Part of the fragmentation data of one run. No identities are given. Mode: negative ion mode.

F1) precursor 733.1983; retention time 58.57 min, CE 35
(689.034) 100 | (587.161) 14 | (563.292) 14 | (545.337) 10 | (713.987) 9 | (715.147) 7 | (606.119) 6 | (694.967) 6 | (629.784) 5 | (607.637) 5 | (696.027) 5 | (710.412) 5 | (423.056) 5 | (612.858) 4 | (687.369) 4 | (634.152) 4 | (686.618) 4 | (588.328) 4 | (598.909) 3 | (593.400) 3 | (636.169) 3 | (595.287) 3 | (549.176) 3 | (613.468) 3 | (703.103) 3 | (690.019) 3 | (617.460) 2 | (691.236) 2

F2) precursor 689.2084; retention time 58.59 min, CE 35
(587.152) 100 | (605.133) 5

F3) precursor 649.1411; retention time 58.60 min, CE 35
(605.184) 100 | (604.331) 6 | (631.495) 4 | (589.323) 4 | (588.253) 4 | (546.210) 4 | (630.511) 4 | (587.138) 4 | (617.246) 3 | (626.389) 3 | (613.231) 3 | (478.107) 2 | (563.093) 2 | (602.547) 2

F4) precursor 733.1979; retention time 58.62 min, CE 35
(689.159) 100 | (545.169) 10 | (563.370) 8 | (593.536) 5 | (714.389) 4 | (715.529) 4 | (642.435) 4 | (547.271) 3 | (523.217) 3 | (605.498) 3 | (582.951) 2 | (613.285) 2 | (635.117) 2 | (687.602) 2 | (686.558) 2 | (670.217) 2 | (571.024) 2

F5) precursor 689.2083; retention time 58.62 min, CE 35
(587.157) 100 | (605.249) 5

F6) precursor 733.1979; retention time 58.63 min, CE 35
(690.112) 100 | (563.383) 86 | (613.086) 66 | (327.376) 43 | (688.173) 39 | (593.445) 38 | (648.068) 37 | (330.188) 35 | (564.122) 33 | (600.341) 32 | (583.499) 23 | (701.493) 21 | (423.259) 21 | (554.219) 20 | (525.118) 20 | (715.447) 20 | (673.674) 19 | (683.788) 19 | (627.388) 19 | (405.453) 19 | (689.085) 18 | (613.695) 18 | (625.789) 16 | (532.384) 16 | (291.052) 15 | (557.613) 15 | (598.428) 15 | (399.167) 14

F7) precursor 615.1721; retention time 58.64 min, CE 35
(471.145) 100 | (469.260) 91 | (427.194) 46 | (513.206) 25 | (553.290) 20 | (307.186) 18 | (451.245) 18 | (509.278) 16 | (597.199) 15 | (425.143) 13 | (571.248) 12 | (349.198) 9 | (325.125) 7 | (570.443) 3 | (389.291) 3 | (555.141) 3 | (579.338) 2 | (569.199) 2 | (564.427) 2 | (542.409) 2

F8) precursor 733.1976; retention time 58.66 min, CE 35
(689.216) 100 | (563.365) 8 | (587.243) 7 | (545.320) 7 | (688.565) 6 | (715.427) 4 | (714.078) 4 | (568.170) 3 | (593.474) 3 | (588.206) 3 | (606.082) 2 | (643.376) 2 | (661.216) 2 | (673.560) 2

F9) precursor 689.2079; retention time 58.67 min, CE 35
(587.166) 100 | (605.176) 5

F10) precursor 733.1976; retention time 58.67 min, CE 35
(545.209) 100 | (563.283) 51 | (715.468) 39 | (633.474) 33 | (690.390) 31 | (689.572) 25 | (593.542) 24 | (327.226) 24 | (424.223) 24 | (426.925) 23 | (643.265) 19 | (648.341) 18 | (716.580) 16 | (613.525) 16 | (641.591) 15 | (647.294) 15 | (571.126) 15 | (589.489) 14 | (587.855) 14 | (480.238) 13 | (630.366) 13 | (724.724) 13 | (682.837) 12 | (601.468) 12 | (688.917) 12 | (691.396) 12 | (701.134) 12 | (703.959) 12

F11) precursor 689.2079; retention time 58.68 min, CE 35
(587.275) 100 | (588.171) 11 | (605.213) 4

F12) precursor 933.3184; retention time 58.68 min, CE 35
(757.350) 100 | (846.413) 26 | (889.382) 20 | (799.262) 9 | (334.251) 8 | (809.346) 7 | (771.350) 6 | (739.394) 6 | (389.309) 5 | (727.392) 5 | (570.309) 4 | (915.385) 4 | (828.403) 3 | (316.182) 3 | (552.408) 2 | (713.375) 2 | (701.384) 2 | (397.268) 2

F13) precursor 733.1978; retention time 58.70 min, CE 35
(690.299) 100 | (689.469) 62 | (688.699) 59 | (545.065) 50 | (715.236) 44 | (687.339) 38 | (564.527) 26 | (616.255) 22 | (404.106) 22 | (557.462) 20 | (681.622) 19 | (441.217) 19 | (712.284) 18 | (648.233) 18 | (619.506) 18 | (448.048) 17 | (563.330) 17 | (539.454) 16 | (628.609) 16 | (671.219) 16 | (488.752) 16 | (546.348) 15 | (426.256) 15 | (438.119) 15 | (329.915) 14 | (571.526) 14 | (697.250) 13 | (396.104) 13

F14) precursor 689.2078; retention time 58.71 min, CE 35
(587.250) 100 | (588.161) 8 | (605.181) 4

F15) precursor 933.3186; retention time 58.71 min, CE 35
(757.344) 100 | (889.214) 22 | (846.347) 16 | (809.346) 7 | (799.257) 6 | (334.254) 6 | (771.239) 5 | (739.352) 5 | (915.308) 5 | (389.262) 4 | (727.300) 4 | (397.132) 2 | (570.281) 2 | (552.281) 2

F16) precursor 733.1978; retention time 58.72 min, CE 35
(716.430) 100 | (690.927) 80 | (699.466) 78 | (563.169) 67 | (717.406) 62 | (564.166) 57 | (427.130) 38 | (704.056) 32 | (562.375) 31 | (552.190) 30 | (658.582) 30 | (693.394) 30 | (654.356) 29 | (644.374) 28 | (649.224) 25 | (675.214) 24 | (685.421) 23 | (613.224) 22 | (559.627) 21 | (688.560) 20 | (645.403) 19 | (586.917) 19 | (447.311) 18 | (662.269) 18 | (434.365) 18 | (711.634) 17 | (531.550) 16 | (419.243) 16

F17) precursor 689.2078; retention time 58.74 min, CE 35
(587.320) 100 | (588.129) 12 | (605.210) 4

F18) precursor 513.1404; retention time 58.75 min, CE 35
(349.111) 100 | (163.043) 49 | (469.279) 42 | (367.083) 14 | (495.280) 2 | (325.272) 2

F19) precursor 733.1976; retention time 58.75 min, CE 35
(691.326) 100 | (717.536) 90 | (716.680) 81 | (504.401) 48 | (405.362) 43 | (515.507) 40 | (386.288) 40 | (688.776) 40 | (649.080) 39 | (571.356) 38 | (489.327) 31 | (573.501) 30 | (445.397) 30 | (589.248) 27 | (647.435) 25 | (726.058) 25 | (558.436) 25 | (423.297) 24 | (703.233) 22 | (226.964) 22 | (424.654) 20 | (675.454) 20 | (613.081) 18 | (692.911) 18 | (718.669) 18 | (544.784) 17 | (555.308) 16 | (631.590) 13

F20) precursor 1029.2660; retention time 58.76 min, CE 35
(985.180) 100

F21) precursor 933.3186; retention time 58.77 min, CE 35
(757.262) 100 | (889.281) 19 | (799.131) 10 | (846.362) 9 | (771.312) 7 | (809.226) 6 | (739.288) 5 | (389.307) 3 | (334.186) 3 | (727.270) 2 | (397.226) 2 | (915.465) 2

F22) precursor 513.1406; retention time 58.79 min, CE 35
(349.087) 100 | (163.059) 43 | (469.125) 41 | (367.144) 13 | (491.258) 4 | (325.183) 3

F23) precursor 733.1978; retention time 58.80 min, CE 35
(690.387) 100 | (570.884) 81 | (717.527) 74 | (621.877) 56 | (699.242) 43 | (632.761) 39 | (645.364) 36 | (691.133) 28 | (647.025) 26 | (660.472) 26 | (516.448) 25 | (639.208) 23 | (593.460) 23 | (492.490) 22 | (512.288) 20 | (688.287) 19 | (615.556) 17 | (544.517) 17 | (708.336) 15 | (533.724) 15 | (411.269) 14 | (563.612) 14 | (613.238) 12 | (459.220) 12 | (524.468) 12 | (286.332) 12 | (673.463) 11 | (587.477) 11

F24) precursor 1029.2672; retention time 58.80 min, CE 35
(985.188) 100

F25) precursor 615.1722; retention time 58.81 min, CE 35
(471.228) 100 | (469.176) 90 | (427.267) 42 | (513.227) 26 | (553.177) 26 | (509.208) 24 | (571.155) 23 | (451.114) 22 | (307.092) 19 | (597.327) 12 | (425.164) 10 | (543.356) 8 | (349.157) 8 | (542.381) 6 | (325.183) 6 | (564.255) 3 | (569.207) 3 | (579.362) 3 | (389.345) 3 | (593.333) 3

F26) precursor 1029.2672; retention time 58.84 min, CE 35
(985.243) 100

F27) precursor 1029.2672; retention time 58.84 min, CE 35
(986.130) 100 | (998.379) 3 | (325.075) 2 | (984.117) 2 | (914.830) 2

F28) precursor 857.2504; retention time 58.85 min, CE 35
(813.269) 100 | (839.549) 6 | (587.176) 5 | (577.338) 4 | (653.324) 3 | (605.096) 2

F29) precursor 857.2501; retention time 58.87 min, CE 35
(813.319) 100 | (577.299) 5 | (563.405) 4 | (839.591) 3 | (838.762) 3 | (605.191) 3 | (271.090) 3 | (796.369) 2 | (240.935) 2 | (771.118) 2 | (795.228) 2 | (626.235) 2 | (534.349) 2 | (797.343) 2

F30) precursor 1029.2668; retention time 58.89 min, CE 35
(986.113) 100

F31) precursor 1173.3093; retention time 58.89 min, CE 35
(1129.197) 100 | (1086.931) 2

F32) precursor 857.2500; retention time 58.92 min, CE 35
(813.295) 100 | (839.319) 4 | (415.196) 4 | (587.256) 3 | (838.302) 2 | (577.359) 2

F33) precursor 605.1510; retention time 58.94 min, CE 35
(269.044) 100 | (563.211) 72 | (545.212) 35 | (473.198) 31 | (443.244) 4 | (311.088) 4 | (455.174) 3

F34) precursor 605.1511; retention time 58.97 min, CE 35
(269.077) 100 | (563.261) 71 | (545.263) 35 | (473.221) 34 | (443.249) 5 | (311.143) 4 | (455.138) 2

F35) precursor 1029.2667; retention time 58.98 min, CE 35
(986.259) 100 | (985.393) 19 | (853.290) 5 | (865.423) 4 | (943.392) 2

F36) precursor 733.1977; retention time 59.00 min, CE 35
(689.236) 100 | (715.131) 24 | (688.352) 22 | (671.295) 12 | (710.967) 10 | (553.404) 10 | (563.289) 9 | (605.301) 7 | (710.160) 6 | (564.229) 6 | (606.053) 5 | (702.244) 5 | (714.408) 5 | (691.441) 5 | (579.147) 4 | (545.224) 4 | (696.264) 4 | (613.357) 4 | (519.325) 3 | (593.460) 3 | (523.766) 3 | (576.873) 3 | (589.526) 3 | (467.383) 3 | (690.501) 3 | (713.650) 3 | (700.042) 3 | (665.989) 3

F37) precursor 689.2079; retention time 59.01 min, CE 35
(587.199) 100 | (605.272) 7

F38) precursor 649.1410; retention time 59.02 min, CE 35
(605.242) 100 | (631.365) 7 | (630.208) 4 | (589.309) 4 | (603.010) 2

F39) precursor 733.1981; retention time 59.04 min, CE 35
(689.057) 100 | (688.092) 15 | (672.495) 12 | (687.358) 8 | (583.451) 8 | (715.196) 7 | (407.234) 7 | (545.455) 7 | (546.200) 6 | (716.735) 6 | (671.215) 6 | (564.287) 5 | (563.297) 5 | (686.343) 5 | (690.259) 5 | (696.236) 5 | (573.516) 4 | (635.368) 4 | (703.278) 4 | (704.315) 4 | (557.181) 4 | (592.725) 4 | (714.156) 4 | (606.308) 3 | (401.057) 3 | (670.004) 3 | (479.490) 3 | (516.096) 3

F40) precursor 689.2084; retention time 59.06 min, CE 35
(587.153) 100 | (605.198) 7

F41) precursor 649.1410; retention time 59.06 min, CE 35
(605.138) 100 | (630.234) 8 | (631.339) 6 | (563.039) 4 | (606.242) 3 | (617.223) 3 | (287.202) 2 | (547.228) 2 | (313.117) 2

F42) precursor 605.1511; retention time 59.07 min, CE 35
(269.033) 100 | (563.230) 71 | (545.300) 37 | (473.208) 29 | (311.192) 5 | (443.122) 5

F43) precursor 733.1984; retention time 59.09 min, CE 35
(689.275) 100 | (545.180) 19 | (687.346) 18 | (605.291) 14 | (715.288) 14 | (587.007) 14 | (584.442) 12 | (686.461) 11 | (647.319) 11 | (688.449) 11 | (643.223) 9 | (700.361) 9 | (546.239) 8 | (608.847) 6 | (714.364) 5 | (671.614) 5 | (713.057) 5 | (575.439) 5 | (257.288) 5 | (328.335) 4 | (594.679) 4 | (563.191) 4 | (547.384) 4 | (703.322) 4 | (634.539) 4 | (601.217) 4 | (646.118) 4 | (642.335) 4

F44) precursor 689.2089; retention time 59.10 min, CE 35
(587.179) 100 | (605.155) 7

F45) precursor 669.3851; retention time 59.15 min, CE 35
(507.322) 100 | (461.323) 14 | (609.080) 3 | (489.379) 3 | (505.334) 3 | (463.491) 2 | (651.486) 2

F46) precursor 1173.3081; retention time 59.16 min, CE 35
(1129.254) 100 | (469.172) 6

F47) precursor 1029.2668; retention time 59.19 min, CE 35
(985.148) 100

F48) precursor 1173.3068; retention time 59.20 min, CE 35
(1129.213) 100 | (469.194) 4 | (1087.265) 2

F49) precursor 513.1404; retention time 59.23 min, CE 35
(349.141) 100 | (163.043) 46 | (469.259) 42 | (367.250) 18 | (409.257) 13 | (325.067) 5 | (211.224) 2

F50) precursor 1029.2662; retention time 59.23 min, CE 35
(985.098) 100

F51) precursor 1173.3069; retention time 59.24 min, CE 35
(1130.213) 100 | (1129.595) 15 | (1088.323) 3 | (469.407) 2

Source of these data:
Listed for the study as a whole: Petroselinum crispum, blank sample
Instrument: LTQ-FT (Thermo Fisher Scientific)
Run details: organism: Petroselinum crispum; treatment: greenhouse grown, 34S labeled; tissue: shoot; cultivar: Paramount
Dataset: LC-MS analysis of parsley
